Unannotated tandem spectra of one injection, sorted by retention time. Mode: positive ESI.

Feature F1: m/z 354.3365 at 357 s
MINOR: 121.0647, 133.0953, 149.0940, 159.0778, 165.0930, 166.0950, 228.1290, 323.2273, 354.3373. DOMINANT: 227.1281.

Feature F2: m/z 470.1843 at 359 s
MINOR: 159.1182, 161.0609, 407.2361, 410.1644. DOMINANT: 470.1834.

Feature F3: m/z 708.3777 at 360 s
TRACE: 109.0990, 133.1020, 149.0951, 168.1436, 182.0761, 196.1316, 216.1027, 236.1252, 237.1340, 249.1572, 282.1321, 290.0916, 317.2061, 323.1157, 361.2404, 373.2431, 408.2459, 472.1845, 476.3013, 550.2922, 551.2904, 643.3986, 705.3800. MINOR: 549.2858. DOMINANT: 708.3763.

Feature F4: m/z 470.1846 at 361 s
TRACE: 137.0988, 200.1039, 412.1649, 450.3182. MINOR: 158.0618, 229.1323, 410.1657, 467.3126. DOMINANT: 470.1838.

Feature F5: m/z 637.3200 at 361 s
TRACE: 254.1552, 315.1964, 365.1375, 407.1559, 448.1797, 621.3175, 634.3465. MINOR: 149.0952, 298.1806, 299.1806, 363.1320, 364.1360, 369.1761, 447.1769. DOMINANT: 637.3203.

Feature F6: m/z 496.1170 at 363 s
MINOR: 122.9772, 124.9733, 130.0499, 131.0448, 131.0857, 159.0804, 160.0863, 168.0652, 169.0585, 197.0536, 203.0396, 205.0364, 231.0333, 270.0135, 271.0050, 338.0836, 340.0803, 342.0785, 367.0831, 369.0807, 370.0740. MAJOR: 167.0627, 195.0576, 267.0106, 269.0080, 366.0802, 368.0770. DOMINANT: 129.0486.

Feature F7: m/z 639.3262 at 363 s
TRACE: 149.0951, 254.1494, 343.2284, 358.2114, 421.1980, 449.1737, 568.2425, 621.3206, 622.3104. MINOR: 270.1446, 298.1773, 364.1384, 407.1569, 447.1754, 448.1712. DOMINANT: 637.3199, 639.3265.

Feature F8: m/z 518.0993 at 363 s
MINOR: 177.0888, 371.1588, 480.1274, 481.1313, 482.1227, 483.1189, 484.1218. MAJOR: 370.1575. DOMINANT: 516.1006, 518.0972.

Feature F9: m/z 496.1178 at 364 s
TRACE: 196.0612, 231.0340, 233.0306, 268.0139. MINOR: 122.9756, 124.9731, 130.0506, 131.0438, 131.0857, 159.0806, 168.0662, 169.0592, 197.0544, 203.0393, 205.0362, 267.0109, 271.0051, 338.0840, 340.0816, 367.0826, 369.0797, 370.0740. MAJOR: 167.0625, 195.0573, 269.0077, 366.0793, 368.0769. DOMINANT: 129.0486.

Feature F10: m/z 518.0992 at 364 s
TRACE: 177.0877, 330.2024. MINOR: 371.1573, 481.1298, 482.1165, 483.1255. MAJOR: 370.1539, 480.1245, 516.1041. DOMINANT: 518.0978.

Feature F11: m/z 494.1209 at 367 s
MINOR: 109.0630, 122.9770, 159.0802, 160.0879, 160.9904, 163.0077, 169.0590, 196.0604, 197.0551, 203.0387, 205.0362, 231.0347, 233.0318, 268.0127, 270.0066, 338.0833, 340.0815, 367.0827, 369.0786, 370.0722. MAJOR: 131.0856, 195.0568, 267.0106, 269.0082, 368.0765. DOMINANT: 129.0485, 167.0618, 366.0800.

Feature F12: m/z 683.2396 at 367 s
TRACE: 197.0786, 211.1519, 220.1307, 243.1402, 299.2345, 301.1412, 327.2265, 355.2979, 356.2229, 361.2517, 369.2341, 403.2185, 482.2663, 513.2299, 559.3233, 560.3276, 603.3097, 621.2371, 623.2380, 641.2511. MINOR: 114.0911, 210.1493, 483.3246, 683.2351. MAJOR: 142.0859, 242.1388, 355.2226. DOMINANT: 482.3239.

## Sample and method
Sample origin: Cyanobacteria
Mass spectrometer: maXis
Data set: Cyanobacteria Plate 32 33 34
Accession: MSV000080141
